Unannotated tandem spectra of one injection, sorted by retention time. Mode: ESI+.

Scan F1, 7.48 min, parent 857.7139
184.0731	17
758.5697	5
798.6325	3
799.6581	100

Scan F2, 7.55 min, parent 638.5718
59.0617	3
279.1224	3
338.2732	7
339.2842	5
340.2915	5
341.2912	3
509.1864	5
539.5231	2
565.2367	3
603.5223	21
621.3109	23
621.5048	2
621.5508	6
638.5666	100

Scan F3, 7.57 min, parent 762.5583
83.0878	1
100.1135	9
184.0734	4
439.2032	1
495.2661	4
551.3266	6
607.3904	11
663.4526	22
760.1260	1
762.5568	100

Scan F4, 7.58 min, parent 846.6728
184.0723	33
661.6075	7
663.5641	4
759.5674	2
787.5589	19
788.6145	100

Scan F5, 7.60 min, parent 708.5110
184.0700	2
439.1967	5
495.2661	14
551.3304	25
601.5280	4
607.3862	35
663.4517	82
667.2203	4
667.2455	5
708.5127	100

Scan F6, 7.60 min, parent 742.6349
100.1112	28
184.0717	29
337.2666	19
341.3089	1
537.5246	1
601.5267	3
682.4578	1
689.4998	11
699.4824	5
707.5140	9
724.5969	2
725.5908	1
742.6328	100

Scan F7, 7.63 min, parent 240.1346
58.0662	3
84.0872	1
85.0417	29
127.0868	61
138.0233	5
149.0238	8
153.0776	2
155.0414	2
156.0412	2
164.0741	2
198.1005	2
198.1226	22
240.1319	100

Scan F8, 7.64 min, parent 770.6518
184.0731	32
236.2359	17
250.2474	5
254.2506	4
572.5797	14
590.5851	51
608.6018	7
629.5309	5
629.5574	5
629.6063	2
655.5728	2
711.5275	20
752.5752	3
752.6401	100

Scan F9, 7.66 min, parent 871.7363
184.0727	15
813.6830	100
871.7352	14

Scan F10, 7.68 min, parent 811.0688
184.0716	14
626.5818	15
627.5861	74
749.1716	2
750.5702	20
751.5752	100
752.5983	2

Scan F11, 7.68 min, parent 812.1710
184.0724	94
626.5782	14
627.5870	19
652.6010	16
653.5996	14
750.5793	26
752.5788	12
776.5864	31
777.5945	24
787.6661	83
788.6724	51
809.6486	100
810.6517	94
812.1651	77

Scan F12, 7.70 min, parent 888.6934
184.0723	15
265.2503	6
387.2485	6
405.2622	9
431.3877	15
441.2852	59
705.5788	6
787.6715	19
788.6691	30
789.6246	6
789.6793	9
809.6522	6
826.6241	8
888.6856	100

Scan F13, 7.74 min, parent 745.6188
184.0726	3
264.2661	3
364.3588	2
586.5903	25
604.5986	82
684.5677	3
727.6057	11
745.6137	100

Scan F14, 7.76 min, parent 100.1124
53.0420	4
55.0580	100
83.0880	71
100.1148	58

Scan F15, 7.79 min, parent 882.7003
184.0727	11
824.6516	100
882.7040	18

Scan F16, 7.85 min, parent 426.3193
100.1121	26
118.9220	1
136.9339	2
162.9460	11
222.0211	4
262.2492	6
366.1978	2
376.3907	2
381.1441	1
406.3318	1
411.3209	1
417.3122	20
417.3340	1
426.3181	100

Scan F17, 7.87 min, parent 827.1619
184.0730	58
185.0754	1
604.6033	1
612.5956	1
618.6201	2
630.6142	2
768.5893	1
797.6230	5
809.6744	3
814.6919	2
815.6761	2
825.0398	2
827.1524	100

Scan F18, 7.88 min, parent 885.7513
184.0740	13
606.6098	2
768.6647	7
786.5973	5
786.6603	5
825.6703	3
827.6884	100
885.7466	13

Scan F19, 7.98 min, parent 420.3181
129.0161	4
162.9457	11
264.2709	11
273.0996	5
281.0177	3
297.0084	4
313.0035	10
325.0370	14
337.1827	3
385.3333	3
403.1479	3
403.2300	8
411.3136	16
420.3221	100

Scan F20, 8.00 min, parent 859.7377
184.0738	19
760.5823	2
801.6819	100
859.7292	36

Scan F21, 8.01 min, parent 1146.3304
281.0501	3
341.0270	2
355.0682	12
371.1010	11
429.0898	12
445.0945	2
445.1218	5
503.1159	4
823.6597	6
835.6667	4
836.1188	1
1111.2667	10
1111.3406	2
1146.3208	100

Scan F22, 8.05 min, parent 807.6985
184.0734	40
185.0782	9
600.5955	4
618.6272	6
624.5053	4
624.5662	21
624.6279	37
643.5277	5
748.5056	18
748.5634	17
748.6169	100
790.5116	3
790.5461	6
805.1476	4

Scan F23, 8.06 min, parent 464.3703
74.0969	100
100.1057	6
100.1134	15
183.1138	8
341.0119	11
343.0086	68
365.2237	38
404.8130	24
413.8234	18
431.0832	18
434.3353	62
447.2079	19

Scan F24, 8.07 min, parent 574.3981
59.0664	57
83.0891	32
100.1119	100
491.2265	17
557.3245	36

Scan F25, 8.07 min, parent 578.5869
266.2856	22
268.2914	3
284.2909	5
312.3285	8
477.3991	1
560.5799	24
561.3150	1
576.7329	1
578.5854	100

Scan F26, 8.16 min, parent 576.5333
89.0621	6
100.1157	8
233.1929	10
277.2168	11
559.3724	40
576.5304	100

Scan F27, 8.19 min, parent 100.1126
53.0429	4
55.0580	100
83.0874	70
100.1137	53

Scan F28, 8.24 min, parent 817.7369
124.9999	2
184.0729	100
185.0761	40
186.0773	16
759.5701	2
799.6929	11
815.0941	4

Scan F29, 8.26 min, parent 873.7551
184.0728	17
815.6974	100
873.7503	15

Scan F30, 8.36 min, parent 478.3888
88.0775	24
88.1137	100
297.1183	4
418.8105	2
427.3238	5
427.8268	13
476.8698	3
478.3856	65

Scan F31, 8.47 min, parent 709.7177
59.0634	2
88.1129	24
236.2377	13
254.2469	2
264.2677	2
586.5912	6
604.6002	72
610.6158	6
622.6098	26
709.7128	100

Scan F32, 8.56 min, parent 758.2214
147.0623	2
184.0721	7
221.0834	3
281.0512	17
282.2769	1
295.1056	1
341.0198	6
355.0687	5
361.2631	1
415.0326	4
429.0855	9
503.1096	15
741.5251	4
758.2204	100

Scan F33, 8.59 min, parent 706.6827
59.0634	10
184.0756	6
333.2770	4
339.2939	4
367.3419	3
385.3466	32
547.4711	3
607.6157	6
629.5425	6
630.6202	5
648.6439	3
671.5660	6
689.5688	7
706.6763	100

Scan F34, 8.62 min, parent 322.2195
84.0831	16
100.1138	21
158.0163	8
196.1467	9
197.1058	18
197.1371	8
221.0847	10
238.1531	9
239.1490	76
262.1496	11
262.9798	26
280.1414	11
280.1674	11
322.2219	100

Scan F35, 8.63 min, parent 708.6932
59.0635	9
368.3441	2
369.3452	2
385.3400	3
387.3549	2
495.2832	2
593.5182	2
593.5558	5
645.6391	8
650.6451	2
663.4537	5
663.6465	5
673.5789	2
708.6952	100

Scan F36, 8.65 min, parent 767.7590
88.1128	3
132.1380	20
282.2812	2
308.2945	5
309.2976	6
361.2726	4
362.2757	4
632.6264	4
650.6434	33
668.6531	100
709.6075	3
749.5312	2
767.7543	32

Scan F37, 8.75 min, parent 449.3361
59.0633	60
350.3360	7
414.2991	2
449.3363	100

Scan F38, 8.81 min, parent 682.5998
257.2295	4
282.2793	4
367.3357	10
383.3144	23
385.3448	71
409.3296	19
496.2663	4
577.5175	22
609.3999	5
646.6475	5
647.5944	5
664.6584	39
665.4620	10
682.6070	100

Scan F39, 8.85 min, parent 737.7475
88.1136	33
264.2690	23
282.2794	3
602.6223	2
614.6238	9
632.6339	100
638.6456	3
650.6444	33
737.7461	77

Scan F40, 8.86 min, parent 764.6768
88.1144	6
100.1134	9
102.1281	6
184.0733	7
264.2678	5
448.3289	9
579.5359	100
632.6301	6
633.6377	9
647.6558	20
659.6523	14
665.6619	19
747.5673	4
764.6794	57

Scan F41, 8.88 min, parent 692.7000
59.0634	9
184.0729	2
264.2737	3
307.2639	4
339.2891	7
368.3948	2
393.3310	8
577.5081	3
593.5894	7
657.5813	17
674.6481	15
674.6846	7
675.5813	4
692.7021	100

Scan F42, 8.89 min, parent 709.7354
59.0633	100
60.0641	7
264.2689	13
323.1972	6
341.2070	27
610.6404	13
632.6329	41
633.6357	33
650.6411	15
651.6371	5
707.4287	5

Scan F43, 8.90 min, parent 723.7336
59.0631	2
74.0981	11
88.1129	2
264.2673	9
370.3527	2
602.6208	2
608.5644	3
614.6237	4
624.6346	2
632.6324	45
650.6406	18
663.4506	2
663.4736	2
723.7308	100

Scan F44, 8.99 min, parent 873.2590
59.0623	5
100.1148	2
184.0721	12
577.4975	1
615.4726	1
755.6671	2
773.7101	2
786.5941	11
786.6218	2
786.6545	1
812.7589	1
814.5787	1
825.6657	2
873.2700	100

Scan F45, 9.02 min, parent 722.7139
59.0634	12
278.2867	1
369.3520	1
579.5293	1
605.6456	1
607.5670	2
622.6458	1
623.6517	6
635.6544	1
646.6467	4
664.6586	1
704.6880	2
720.4070	1
722.7108	100

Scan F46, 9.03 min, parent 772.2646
184.0724	9
221.0771	3
221.0876	14
236.2349	3
281.0617	6
295.1010	15
369.1223	15
443.1386	3
652.6340	5
686.6508	6
687.6442	4
754.7064	16
755.2421	2
772.2708	100

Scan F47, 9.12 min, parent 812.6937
83.0864	4
100.1127	49
184.0732	100
185.0769	8
369.3535	11
517.4194	4
627.5342	27
711.5679	18
794.6899	7
795.6780	4

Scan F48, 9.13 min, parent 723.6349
59.0629	11
369.3520	1
370.3524	1
564.5102	1
580.5479	1
607.3926	1
608.5690	6
660.6715	2
663.4543	5
665.6559	1
678.6751	1
681.6224	1
706.5034	1
723.6378	100

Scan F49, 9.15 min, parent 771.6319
114.0917	11
184.0730	20
352.2156	38
360.3543	9
369.3491	10
431.2844	37
491.2963	9
640.6299	41
689.5728	10
689.6596	12
709.5512	16
711.5630	100
713.5552	9
753.5703	30

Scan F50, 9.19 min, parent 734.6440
184.0715	46
185.0806	6
366.2129	6
367.3326	5
369.3484	26
385.0070	5
461.3584	9
496.3405	5
551.5031	52
609.2430	11
671.5637	3
699.3934	4
717.6154	3
734.6442	100

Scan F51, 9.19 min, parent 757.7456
55.0577	2
83.0868	7
100.1129	80
337.2401	2
338.2443	2
697.5873	8
755.3238	2
757.7409	100

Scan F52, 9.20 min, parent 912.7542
551.4987	3
575.4992	6
577.5190	5
589.4944	3
591.4965	6
601.5235	9
613.4739	11
615.4913	12
621.4847	4
639.5015	5
877.7324	19
895.6630	3
895.7318	25
912.7532	100

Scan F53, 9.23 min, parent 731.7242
74.0981	27
184.0705	19
236.2345	1
264.2658	7
347.3561	1
369.3566	2
475.4788	6
503.4970	1
614.6457	2
629.5411	7
671.5909	5
671.6743	4
729.3018	2
731.7278	100

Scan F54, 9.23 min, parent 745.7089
88.0770	21
88.1132	14
184.0724	1
646.5831	1
680.6573	1
687.5616	1
687.5797	1
743.3112	1
745.7121	100

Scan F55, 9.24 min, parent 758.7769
83.0864	4
100.1126	100
101.1159	16
184.0732	48
700.6631	2
756.1382	3

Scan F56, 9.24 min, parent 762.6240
184.0726	29
463.3785	26
465.3932	56
491.4101	33
517.4258	12
519.4402	11
545.4594	15
547.4721	16
573.4865	23
575.5049	13
601.5180	24
680.6220	100
702.6044	7
745.6382	8

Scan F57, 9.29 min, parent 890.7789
261.2220	5
573.4884	11
575.5029	4
577.5185	20
591.4931	5
592.5035	4
593.5056	4
599.5032	16
616.5018	3
617.5060	4
837.7336	6
855.7437	77
873.7451	6
890.7748	100

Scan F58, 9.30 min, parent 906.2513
207.0327	1
221.0847	3
266.9989	1
281.0500	4
295.1041	1
341.0174	4
355.0692	12
400.9832	1
415.0336	1
429.0874	16
489.0545	1
503.1059	1
889.2425	1
906.2576	100

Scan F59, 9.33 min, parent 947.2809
59.0630	5
100.1138	1
887.6009	1
947.2840	100

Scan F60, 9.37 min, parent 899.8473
264.2683	9
502.4981	12
782.7379	100
800.7483	30
812.6111	2
899.8516	57

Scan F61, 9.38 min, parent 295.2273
84.0841	11
127.0869	16
162.0943	7
166.0607	7
179.1391	27
199.0329	8
212.1492	9
234.9068	13
236.1424	9
253.1359	16
276.9026	24
277.2120	83
278.1879	12
295.2231	100

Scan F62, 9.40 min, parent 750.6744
88.0777	2
88.1136	15
369.3586	1
451.3784	1
453.3831	1
477.3949	1
479.4095	1
493.4223	1
505.4225	1
521.4563	1
522.5236	2
549.4891	3
651.6799	3
750.6691	100

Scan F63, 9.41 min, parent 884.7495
88.0768	3
88.1129	3
184.0732	3
573.4855	100
587.4736	2
597.4807	2
599.4941	4
601.5300	2
613.4823	4
867.7088	21

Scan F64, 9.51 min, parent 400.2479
74.0979	6
88.0773	23
88.1133	100
100.1137	2
176.0296	3
257.9624	3
271.1524	3
295.9359	4
383.2768	9
400.2499	38

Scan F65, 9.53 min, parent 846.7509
83.0872	1
100.1131	14
759.5702	2
788.6080	1
844.0491	1
846.7479	100

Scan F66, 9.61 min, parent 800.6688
100.1121	2
184.0724	8
369.3501	8
501.3790	4
501.4047	3
527.3962	2
572.4623	2
577.5178	12
600.5089	2
699.4918	2
708.7029	2
782.7690	2
795.6507	3
800.6727	100

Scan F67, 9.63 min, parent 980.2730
207.0318	1
221.0836	3
281.0517	7
295.1016	1
341.0189	3
355.0694	7
369.1217	1
415.0394	2
429.0863	10
503.1092	11
655.4940	1
963.2529	1
963.7263	2
980.2720	100

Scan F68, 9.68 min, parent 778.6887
221.0482	7
473.3288	12
479.4082	6
481.4248	10
505.4213	7
507.4424	5
519.4390	6
521.4558	5
522.5228	8
561.4890	5
575.5026	5
577.5201	5
743.6203	41
778.6818	100

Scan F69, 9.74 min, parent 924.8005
83.0866	1
100.1133	10
644.4757	1
921.8394	1
924.7882	100

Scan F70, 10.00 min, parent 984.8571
88.0776	2
88.1131	8
100.1099	3
637.5209	3
651.5328	3
885.8566	3
899.7097	17
901.7195	3
902.7254	100
925.7220	6
926.7237	42
940.6879	2
967.7643	3

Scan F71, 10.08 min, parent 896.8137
287.2362	12
337.2732	8
339.2887	9
549.4852	14
573.4855	11
575.4996	100
597.4847	48
599.5000	49
601.5157	43
603.5312	18
623.5006	37
625.5159	28
861.7284	8
879.7393	65

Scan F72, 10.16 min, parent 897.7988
549.4880	23
550.4896	36
552.5057	21
575.5026	42
576.5066	74
577.5186	57
578.5221	100
597.4870	15
598.4904	32
599.5018	14
600.5044	24
623.5023	26
624.5058	62
880.7457	68

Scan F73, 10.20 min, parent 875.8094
574.4894	27
575.4954	58
576.5019	77
577.5100	85
578.5170	100
579.5236	72
580.5270	55
600.5063	38
601.5101	89
602.5135	87
603.5228	17
604.5286	15
840.7403	15
858.7506	86

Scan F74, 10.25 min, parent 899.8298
575.5044	19
576.5081	32
578.5229	26
598.4921	18
599.5040	59
600.5068	100
601.5193	47
602.5222	82
603.5356	54
604.5377	94
625.5195	16
626.5234	37
864.7520	18
882.7623	96

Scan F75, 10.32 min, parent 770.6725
55.0588	1
83.0871	1
100.1134	32
184.0722	1
259.2382	1
341.1797	5
342.1810	5
770.6771	100

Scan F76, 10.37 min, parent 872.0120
264.2719	38
266.3001	34
572.5757	67
573.4841	48
574.5888	39
575.5020	84
577.5106	45
588.5940	45
598.4812	57
599.5069	40
601.5250	72
853.8732	27
854.7387	80
854.8301	100

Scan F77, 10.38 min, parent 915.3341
609.8653	8
610.8710	63
611.8777	66
612.8835	45
613.8898	19
614.8958	3
915.3295	100

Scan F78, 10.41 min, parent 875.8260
573.4856	6
574.4900	11
575.5022	58
576.5054	92
577.5172	73
578.5204	100
579.5330	6
580.5370	12
601.5175	55
602.5209	97
603.5338	10
604.5370	24
840.7498	6
858.7628	25

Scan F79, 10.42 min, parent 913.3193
264.2682	3
591.5338	12
592.5363	3
608.8598	25
609.8649	27
610.8712	24
611.8759	16
612.8843	9
613.5197	3
613.8901	4
614.6214	3
625.5176	3
894.8607	13
913.3185	100

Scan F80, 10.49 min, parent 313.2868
88.1168	7
91.0560	75
102.1284	5
116.1534	5
117.1472	11
131.0800	4
149.0233	100
159.1168	5
187.1574	8
205.0825	25
212.1127	11
271.1462	9
295.2221	5
313.2867	73

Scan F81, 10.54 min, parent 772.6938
55.0632	1
83.0872	3
100.1129	31
184.0740	3
343.1927	3
344.2017	2
370.3521	1
772.6934	100

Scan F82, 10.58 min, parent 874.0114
369.3513	27
574.4885	28
574.5945	54
575.5016	57
576.5038	100
577.5216	19
578.5144	17
591.5334	27
599.5001	37
600.5077	63
601.5161	27
602.5229	26
856.7498	47
856.8267	22

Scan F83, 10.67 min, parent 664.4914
135.1151	4
147.1145	2
161.1346	3
287.2721	2
369.3517	100
439.2065	3
496.2708	4
551.3273	3
552.3329	3
608.3964	4
629.5165	5
629.5379	3

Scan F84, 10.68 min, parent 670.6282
136.1208	2
151.1446	2
161.1320	3
162.1331	3
244.2113	2
245.2173	5
260.2464	2
369.3538	15
370.3531	70
371.1801	3
371.3592	100
372.3601	85
373.3651	27
670.6278	82

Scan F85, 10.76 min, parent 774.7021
83.0894	3
100.1135	18
184.0732	9
345.2119	2
346.2281	1
369.3515	3
370.3594	3
774.7126	100

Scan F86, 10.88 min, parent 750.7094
83.0879	2
88.1138	2
100.1128	40
321.2072	1
369.3524	2
370.3562	2
750.7064	100

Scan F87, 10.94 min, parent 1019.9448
161.1328	1
233.2229	1
243.2122	1
369.3522	38
649.5932	1
651.6017	1
731.6642	1
737.6942	5
937.8259	3
1019.9497	100

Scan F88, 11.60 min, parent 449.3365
59.0629	47
84.0801	1
88.1136	3
100.1110	2
350.1868	2
350.3417	5
362.2241	1
366.1674	2
366.2079	4
388.9521	1
388.9841	2
389.0077	1
407.1843	1
449.3378	100

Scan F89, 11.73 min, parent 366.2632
88.0774	3
88.1132	70
100.1141	2
201.0459	11
223.1080	5
279.0930	100
282.1792	3
283.1775	2
324.1959	3
331.2493	4
366.2611	24

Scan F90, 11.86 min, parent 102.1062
57.0728	3
58.0684	100
60.0475	85
60.0839	49
72.0828	20
74.0987	70

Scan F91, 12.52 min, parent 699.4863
120.9657	1
429.2341	1
579.5331	21
601.5158	27
639.1660	1
699.4919	100

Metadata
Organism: Homo sapiens
Clinical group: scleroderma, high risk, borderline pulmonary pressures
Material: plasma
Treatment: peak exercise
Method: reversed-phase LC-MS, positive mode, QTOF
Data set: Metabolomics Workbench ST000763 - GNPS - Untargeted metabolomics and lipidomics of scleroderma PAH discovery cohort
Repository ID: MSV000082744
